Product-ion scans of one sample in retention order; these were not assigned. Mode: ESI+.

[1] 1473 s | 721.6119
217.0220:7 351.2914:23 469.3757:78 603.5688:100

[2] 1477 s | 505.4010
235.2845:3 253.2327:5 281.1587:4 285.3258:3 357.2212:3 385.2389:2 393.3961:3 401.1123:3 407.2054:4 417.3336:5 420.9571:2 428.2969:3 429.6694:2 431.1948:4 443.3117:2 445.2331:14 446.3666:5 447.3462:7 461.2340:5 463.3006:2 465.4393:2 470.2900:5 473.0510:3 487.4600:32 488.3806:21 496.7866:22 497.5086:12 505.3983:100

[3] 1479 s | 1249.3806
97.0039:3 114.0356:4 163.0603:6 207.0717:4 223.0647:12 225.0411:5 237.0802:100 238.0809:21 239.0778:12 524.4447:4 598.3126:4 636.7002:4 728.5362:5 798.7389:4 1185.7233:4

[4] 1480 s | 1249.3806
163.0614:5 207.0708:5 223.0640:12 225.0413:4 237.0803:100 238.0802:17 274.2800:3 311.0994:6 374.4120:3

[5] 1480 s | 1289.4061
695.6335:54 726.2256:45 736.3220:45 905.9677:78 907.7482:37 952.0497:13 1038.8094:14 1126.6780:49 1134.8767:37 1152.5502:24 1170.8016:31 1205.0795:47 1230.3477:58 1234.0176:69 1237.3790:27 1238.9697:73 1254.9866:42 1257.3915:59 1259.0925:23 1260.0784:41 1271.0138:14 1272.2290:100

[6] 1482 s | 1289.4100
378.3919:25 687.4866:23 886.1296:37 886.8951:22 903.9819:39 904.8691:27 916.0123:22 939.1503:33 1041.9310:26 1087.3087:24 1089.5470:23 1138.7825:43 1162.1069:36 1170.9636:19 1195.1067:26 1199.3175:25 1204.5931:31 1226.9392:26 1228.7997:49 1229.6599:48 1237.1880:38 1238.9475:21 1241.5787:100 1245.7925:46 1246.6456:42 1253.9908:55 1270.9014:84 1272.2393:28

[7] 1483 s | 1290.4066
309.2760:26 491.3992:46 805.0001:41 884.8152:30 895.4193:18 962.6765:63 965.4722:30 970.7307:40 973.0129:15 986.8383:36 1026.8661:48 1038.2819:47 1142.8015:16 1158.2202:32 1188.4003:34 1192.7191:22 1206.3765:54 1227.0865:67 1229.3894:20 1232.1799:80 1233.3823:75 1240.4807:27 1246.4230:50 1248.7250:59 1258.3524:24 1260.6035:100 1274.3269:36 1275.3390:29

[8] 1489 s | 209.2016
110.1131:8 124.0741:30 125.0545:4 138.1682:8 139.1598:52 148.9937:46 163.1951:4 166.1819:9 167.1729:29 173.0596:4 182.2056:100 191.0872:63 192.2465:47 206.1713:6

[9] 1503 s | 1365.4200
1006.9738:18 1109.0325:35 1183.9259:56 1232.6917:45 1252.5895:40 1265.0566:16 1280.5593:7 1298.0581:33 1302.2832:9 1306.4620:100 1346.8907:70 1347.9872:37

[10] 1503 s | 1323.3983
95.1313:3 101.0244:4 131.9003:3 149.0462:5 157.1610:3 163.0597:5 207.0703:6 223.0648:15 225.2088:3 237.0801:100 238.0810:19 301.2177:4 311.0958:5 412.4769:4 420.2028:3 422.1831:4 604.2877:4 637.1778:3 766.2597:3 1310.4198:4

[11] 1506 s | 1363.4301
567.3373:28 643.6987:10 731.4913:29 775.5974:18 872.3566:16 930.8647:11 947.5841:20 961.9740:15 1022.7701:14 1079.7498:11 1092.3949:11 1139.1187:9 1199.7742:32 1241.0835:25 1261.8861:21 1270.4846:18 1274.6965:10 1277.8925:17 1286.1963:17 1288.7178:23 1299.4501:18 1303.9880:14 1305.0924:23 1326.3002:10 1327.5436:14 1329.4508:12 1345.0692:100 1346.0956:95

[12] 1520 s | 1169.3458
368.2742:7 519.4164:100 733.8141:6 743.8578:8 755.7460:8 789.8478:29 790.7420:16 841.9200:7 868.0025:6 939.1775:8 959.0348:9 1052.3717:7 1058.5978:10 1076.5854:19 1081.6084:9 1085.5276:20 1095.7405:16 1110.8114:8 1113.9624:13 1114.8936:12 1116.6958:13 1132.5107:9 1134.3059:16 1135.9507:24 1139.9105:15 1152.3193:50 1152.9998:89 1153.9305:14

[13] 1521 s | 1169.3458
519.4346:50 586.8890:7 610.7112:9 632.5191:8 662.4189:15 703.8715:6 755.6678:9 794.7987:5 800.6369:9 863.1907:7 882.2189:5 979.7995:8 1051.7473:10 1078.2501:5 1084.5007:23 1089.9639:5 1090.8352:6 1107.9667:8 1109.0020:18 1110.4307:37 1113.9906:21 1115.0601:8 1116.2268:6 1123.1245:6 1129.8972:5 1139.8412:9 1150.9705:41 1151.9066:100

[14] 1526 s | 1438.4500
622.3672:27 636.7524:29 847.8822:29 941.8032:17 960.0544:85 1043.7881:57 1089.9834:18 1097.7775:11 1134.0363:49 1281.8362:20 1322.8558:13 1334.7864:22 1336.2778:21 1353.1451:82 1353.9563:30 1362.5269:100 1375.2186:37 1379.9370:11 1380.5718:41 1384.5176:19 1388.0378:14 1389.1230:13 1406.4960:80 1419.8446:11 1421.0253:89

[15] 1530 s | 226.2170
72.1051:11 86.1015:100 123.1130:20 141.1449:61 166.1555:74 167.1895:70 184.0625:12 208.2028:21 209.1340:14

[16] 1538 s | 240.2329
100.0804:23 124.1530:1 136.1207:1 141.1752:6 142.1758:1 154.1649:3 155.1810:2 169.2153:1 180.1268:10 181.1691:19 182.2275:4 183.2044:1 194.1291:1 198.1238:3 222.1305:5 223.1936:4 240.2341:100

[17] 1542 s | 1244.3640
371.3511:9 423.4051:17 646.6122:23 775.6920:12 938.9604:9 1079.6461:13 1112.8776:10 1127.2410:8 1160.8518:7 1168.9847:13 1171.1553:14 1172.8739:10 1177.7836:19 1187.1814:68 1188.0463:6 1191.2880:7 1209.4663:7 1210.0928:15 1227.3341:86 1228.1064:100

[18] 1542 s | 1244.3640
699.5803:23 719.3331:8 829.7887:15 957.0353:17 989.1802:28 999.3629:10 1002.1452:34 1004.9266:8 1021.6440:19 1035.1257:49 1058.7096:28 1079.2506:24 1087.3041:35 1116.5554:28 1128.3458:23 1140.1901:38 1156.6616:20 1162.2142:17 1166.3602:14 1169.9641:24 1181.6910:22 1191.0242:11 1195.7751:8 1208.3905:12 1211.0371:12 1212.8586:20 1226.0811:55 1227.1368:100

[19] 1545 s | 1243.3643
714.7980:8 824.6979:5 978.2619:6 994.4304:4 1058.1698:4 1061.8772:11 1085.8060:9 1093.5514:15 1094.2114:4 1095.7704:4 1111.1089:6 1125.1382:5 1127.8287:4 1142.7921:5 1153.1627:6 1158.3411:14 1169.9309:3 1172.1862:8 1182.3082:6 1183.4148:13 1184.0474:5 1185.3956:11 1204.9242:4 1213.1683:18 1225.2017:100 1226.2006:52 1227.3270:19

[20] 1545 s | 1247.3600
406.3353:29 565.5283:25 803.1641:27 859.9053:9 889.6213:58 899.2482:19 908.1763:12 912.8984:67 988.2567:24 996.6144:14 1012.0497:35 1113.8380:26 1132.7045:39 1159.1903:18 1161.7844:65 1163.2559:12 1171.8777:44 1187.0179:19 1188.0323:50 1210.4402:27 1211.9366:14 1215.7681:56 1222.0038:45 1226.9929:27 1228.2389:22 1229.1791:100 1229.8599:30 1236.9418:22

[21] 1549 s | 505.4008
125.0614:8 235.2317:16 253.0648:42 254.1283:7 281.0332:24 282.0655:15 283.0882:51 319.2345:7 343.1033:10 363.2026:10 385.2749:7 387.2906:13 403.3684:10 405.1519:9 415.4510:8 417.1953:16 420.0202:16 444.4739:13 445.2934:26 447.1935:50 448.1848:11 463.3316:8 469.1909:16 470.2066:13 487.3575:100 488.2100:54 496.8243:100 497.4727:25

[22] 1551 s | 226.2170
100.1070:32 123.1503:5 140.1561:3 141.1197:16 150.1162:6 166.1178:32 167.1641:23 168.1586:8 180.1820:1 208.2052:6 209.2551:3 226.2204:100

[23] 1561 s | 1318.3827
565.4033:24 886.7728:21 963.7259:100 993.4797:28 1003.2155:12 1013.5995:10 1028.7963:54 1149.0260:20 1158.9840:17 1258.6497:11 1259.7139:18 1261.9022:87 1263.1597:18 1269.2291:39 1279.2156:28 1283.0155:11 1286.8181:89 1292.2178:17 1296.0687:34 1301.2902:59 1302.1940:45

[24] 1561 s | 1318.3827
703.7000:10 1177.1893:13 1228.4667:6 1245.0068:14 1251.9476:10 1257.9243:5 1259.9636:29 1268.9823:3 1274.0421:8 1281.8740:25 1283.2015:9 1300.4181:13 1302.8790:6 1318.3835:100

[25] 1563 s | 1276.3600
267.0184:6 281.0215:32 295.0499:4 299.1112:5 325.0312:9 326.9460:3 340.9785:26 355.0517:100 359.0238:6 415.0635:7 429.0450:94 503.0787:62 577.1519:8 1258.4711:8 1259.3877:16

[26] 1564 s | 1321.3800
381.2596:8 448.5150:7 504.2888:25 1044.9655:6 1062.8805:27 1102.9781:12 1118.9250:11 1179.9702:11 1207.4132:22 1226.7252:53 1238.9526:8 1261.3807:53 1262.6031:6 1267.4323:18 1269.1451:28 1275.8131:25 1281.0232:100 1287.5730:49 1300.0665:56 1302.6749:46 1303.8396:85

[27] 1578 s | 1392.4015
807.6149:40 1136.0500:13 1137.5557:7 1184.2563:12 1243.1121:12 1250.0527:32 1318.5638:41 1328.2223:59 1332.5636:42 1334.1898:100 1351.7682:68 1372.2894:47 1375.0879:26 1376.4557:64

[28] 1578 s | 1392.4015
952.1295:52 1197.1271:13 1220.8323:51 1255.0443:22 1279.8939:34 1291.2715:12 1297.0532:78 1329.0131:100 1332.8906:39 1334.4297:26 1348.0604:15 1350.7561:72 1374.0574:62 1374.8074:44

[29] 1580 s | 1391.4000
729.9069:17 871.7451:29 1011.7108:41 1055.4634:19 1120.8645:12 1209.8148:11 1222.9493:81 1224.2333:29 1296.1285:29 1326.2936:15 1327.0563:22 1344.2345:33 1356.4618:100 1372.2312:21 1373.2938:27 1374.1265:11

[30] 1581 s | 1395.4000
405.4132:15 549.4066:45 833.0328:11 963.7622:40 1032.7714:76 1065.2562:57 1139.7922:81 1210.0968:23 1245.5243:72 1304.0330:31 1328.0508:10 1330.6940:36 1332.2985:52 1337.1677:100 1346.1185:42 1360.9901:66 1368.9568:14 1376.0541:77 1377.6750:54 1378.3959:50 1387.2065:62

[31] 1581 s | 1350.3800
281.0353:22 324.9490:11 327.0005:5 341.0007:30 355.0713:87 359.0548:5 369.1233:6 415.0436:7 429.0853:100 503.0916:50 577.1420:8 1317.3286:4 1332.1895:3 1333.1750:9

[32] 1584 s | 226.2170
100.0827:27 123.0619:6 126.0464:2 127.0882:1 136.0890:1 140.1541:2 141.0757:14 143.1668:1 150.1007:6 166.1246:24 167.1242:19 168.1857:7 169.1703:3 184.1565:3 208.1360:7 209.2524:3 226.2154:100

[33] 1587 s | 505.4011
213.0603:2 221.1172:2 252.9968:14 271.0747:2 275.2907:2 281.1920:3 283.0479:3 311.0940:2 329.2715:2 333.2594:2 335.2502:2 379.1765:2 385.3525:2 391.2280:3 415.8755:2 417.0721:3 420.0550:5 421.1860:4 443.3303:2 445.0924:10 446.3304:3 447.2023:11 461.3346:2 469.2241:4 487.3589:27 488.3518:15 496.9628:33 505.3970:100

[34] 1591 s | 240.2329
100.1036:100 123.0687:11 124.0780:3 141.0813:29 142.1326:5 154.1836:12 164.2077:22 169.2063:6 180.1741:37 181.1502:86 182.1613:15 183.2227:8 194.1914:5 198.1380:7 206.2543:3 212.1176:4 222.1486:11 223.1682:18

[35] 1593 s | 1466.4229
832.9364:30 943.7909:18 1149.0131:18 1239.2618:23 1285.8698:14 1335.6516:25 1360.6097:47 1382.1395:21 1400.1813:25 1409.7368:15 1414.3362:30 1418.4546:32 1449.3394:93 1450.2253:100 1451.2454:9

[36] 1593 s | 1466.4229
757.8522:23 837.8379:28 839.6661:73 1049.1670:58 1072.5380:31 1179.0460:64 1213.0111:20 1252.5050:28 1307.1559:17 1344.0170:9 1359.5565:35 1380.9447:30 1401.5568:26 1406.3033:25 1413.9436:14 1420.2681:12 1421.5270:54 1422.1880:27 1429.5288:28 1441.5627:45 1448.5177:100 1454.1149:25

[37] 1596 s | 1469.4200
429.2819:20 740.4012:72 873.0846:25 1054.5159:23 1085.0431:27 1134.0017:43 1140.6104:37 1179.0731:17 1261.0322:30 1267.6740:26 1298.6615:19 1325.6118:20 1353.6647:31 1371.0504:17 1382.8115:16 1405.1331:17 1409.3866:71 1412.1648:42 1413.3452:50 1419.4027:30 1422.2159:55 1423.3036:20 1429.3529:34 1439.3159:25 1439.9238:33 1450.2666:100 1451.2279:68 1452.1224:79

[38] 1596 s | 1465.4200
981.9567:15 1123.3820:15 1164.8502:13 1266.8392:9 1318.4789:32 1405.4487:100 1410.0670:27 1414.3772:17 1445.9883:17 1446.9557:18 1448.2485:14 1450.2983:9 1451.3425:7 1453.3110:15

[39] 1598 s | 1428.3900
324.9497:18 325.9665:11 327.1007:22 341.0486:39 342.0787:14 343.0310:23 344.0980:7 355.0374:74 356.0287:49 357.0190:50 358.0995:11 358.9669:11 360.9442:10 371.2974:9 417.0599:9 429.0523:100 430.0336:58 431.0980:72 432.1700:20 433.2158:14 503.2065:39 504.0914:41 505.1277:51 506.1976:19 1395.2313:9 1409.2963:7 1410.5365:20 1411.4188:13

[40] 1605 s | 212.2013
58.0696:8 72.0914:100 87.0072:5 112.1372:3 122.1494:5 123.1195:35 126.1419:17 127.1535:8 128.1179:5 136.1808:10 137.1409:4 141.1160:89 152.1838:66 153.1507:42 154.1250:23 155.1439:21 194.1351:24 195.2206:20

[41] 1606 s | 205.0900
111.1129:5 145.0038:19 147.1351:4 149.0108:100 163.0359:8 164.0678:11 177.2094:5 187.1946:32

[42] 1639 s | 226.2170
72.0478:14 83.1068:4 123.1413:31 126.1640:6 141.1694:62 150.1440:18 166.0972:100 167.2122:87 168.2100:31 184.2067:19 208.2480:19 209.2476:15

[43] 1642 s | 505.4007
237.2437:9 253.0409:51 269.1249:13 281.1460:14 282.2498:8 283.2119:9 311.3810:8 333.1542:9 342.0346:9 361.9996:8 373.3100:8 375.4091:8 379.2273:10 387.1367:22 417.1925:14 420.3396:13 421.4689:26 429.3907:15 443.7213:12 445.2628:18 446.0798:9 447.1841:39 463.4053:15 469.4651:11 487.4036:100 488.3049:33 496.8256:42 497.5558:34

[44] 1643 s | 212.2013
86.1047:100 100.1139:51 123.1466:15 124.1176:4 136.1240:3 140.1552:4 141.1408:38 152.1628:30 153.1254:19 178.9708:4 195.2227:12

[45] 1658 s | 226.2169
86.1109:22 100.1071:27 126.1082:1 127.0607:1 150.1348:5 166.1689:25 167.1780:18 169.1639:4 208.1183:5 209.1244:5 226.2130:100

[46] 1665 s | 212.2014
108.1304:12 113.1426:7 114.1539:9 124.1002:8 128.1360:6 136.1299:9 137.1672:3 138.1806:4 142.0580:5 151.1285:5 152.1240:100 153.1550:51 169.1833:11 180.2005:4 193.1964:7 194.2034:35 195.2476:38

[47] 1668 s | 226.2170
122.1365:4 123.1287:22 141.1352:70 142.1604:3 150.0922:22 165.0586:4 166.1185:93 167.1877:100 169.1511:12 192.2444:3 208.1723:25 209.2099:19

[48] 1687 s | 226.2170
100.1184:100 126.1328:4 140.1501:10 141.1430:60 165.2167:6 166.1708:85 167.1756:76 168.2089:29 169.2089:13 180.1054:3 184.1832:15 208.2095:13 209.2280:11

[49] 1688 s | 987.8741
98.9843:22 101.0597:5 199.0372:52 385.3325:100

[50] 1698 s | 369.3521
109.1048:7 135.1038:32 147.1035:25 149.1245:19 161.1411:37 163.1461:7 175.1732:23 179.1947:10 189.1706:28 201.1569:7 203.1926:29 205.1911:10 215.2015:19 217.1862:11 219.2314:15 229.2278:17 233.2276:36 243.2278:51 245.2039:8 247.2538:13 257.2467:26 259.2726:31 273.2754:23 285.2459:10 287.2610:34 299.3102:6 313.3274:10 369.3482:100

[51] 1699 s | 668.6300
283.1873:12 311.3085:4 369.2992:41 370.3415:100 371.3341:79 608.3604:4 609.5545:6 610.5321:4 613.3537:3 650.8708:10 651.6230:8 659.6013:11 660.5446:4

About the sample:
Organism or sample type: Homo sapiens
Mass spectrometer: LTQ Velos ETD
Method: lipidomics LC-MS/MS positive mode
Clinical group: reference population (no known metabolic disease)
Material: cerebrospinal fluid
Data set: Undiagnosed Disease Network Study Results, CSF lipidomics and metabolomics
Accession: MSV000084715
